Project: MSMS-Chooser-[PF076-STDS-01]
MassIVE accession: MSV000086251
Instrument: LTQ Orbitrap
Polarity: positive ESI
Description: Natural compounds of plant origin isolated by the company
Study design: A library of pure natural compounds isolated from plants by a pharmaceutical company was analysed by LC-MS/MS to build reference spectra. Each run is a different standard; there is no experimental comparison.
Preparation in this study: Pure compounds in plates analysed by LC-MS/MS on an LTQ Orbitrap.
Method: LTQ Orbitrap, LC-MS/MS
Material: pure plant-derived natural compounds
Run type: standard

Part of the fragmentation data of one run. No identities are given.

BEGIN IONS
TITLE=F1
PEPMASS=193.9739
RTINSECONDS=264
135.044 100
58.066 26
107.050 11
121.918 4
170.957 3
113.842 3
END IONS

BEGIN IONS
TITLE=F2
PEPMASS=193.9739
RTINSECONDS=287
135.044 100
58.066 30
107.050 7
146.127 4
END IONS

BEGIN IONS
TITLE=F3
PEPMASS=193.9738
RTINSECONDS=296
135.044 100
58.066 34
107.049 12
162.115 4
134.846 4
END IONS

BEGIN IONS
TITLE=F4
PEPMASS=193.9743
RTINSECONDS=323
135.044 100
58.066 30
107.050 7
53.077 3
69.077 3
END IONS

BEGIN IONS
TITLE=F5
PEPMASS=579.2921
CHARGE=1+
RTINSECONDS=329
511.304 100
90.978 48
391.261 47
451.284 34
104.993 25
351.270 18
369.279 16
83.011 16
191.180 14
334.351 8
END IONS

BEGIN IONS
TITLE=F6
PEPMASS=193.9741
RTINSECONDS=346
135.044 100
58.066 24
107.050 14
170.957 5
END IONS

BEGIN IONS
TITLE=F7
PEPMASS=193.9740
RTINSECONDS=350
135.044 100
58.066 22
170.959 7
107.049 6
END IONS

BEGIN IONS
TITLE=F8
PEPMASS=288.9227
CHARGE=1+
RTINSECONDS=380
90.977 100
220.935 29
153.897 7
136.479 7
128.272 6
70.502 6
58.675 6
63.497 6
59.766 6
58.209 5
END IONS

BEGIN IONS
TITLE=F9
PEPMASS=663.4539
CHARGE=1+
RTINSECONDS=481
495.266 100
663.453 80
607.391 79
327.078 65
439.203 59
383.140 53
551.328 39
57.071 32
251.047 8
147.117 3
END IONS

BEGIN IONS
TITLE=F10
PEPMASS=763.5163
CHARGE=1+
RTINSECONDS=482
101.071 100
59.061 43
60.045 11
91.970 1
END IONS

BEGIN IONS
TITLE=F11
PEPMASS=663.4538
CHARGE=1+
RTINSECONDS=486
495.266 100
663.453 74
607.391 66
327.077 51
439.203 48
383.140 46
551.329 40
57.071 23
91.963 6
251.047 5
END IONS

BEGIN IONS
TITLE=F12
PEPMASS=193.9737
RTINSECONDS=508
135.044 100
58.066 28
107.050 9
152.947 4
121.832 4
63.952 3
END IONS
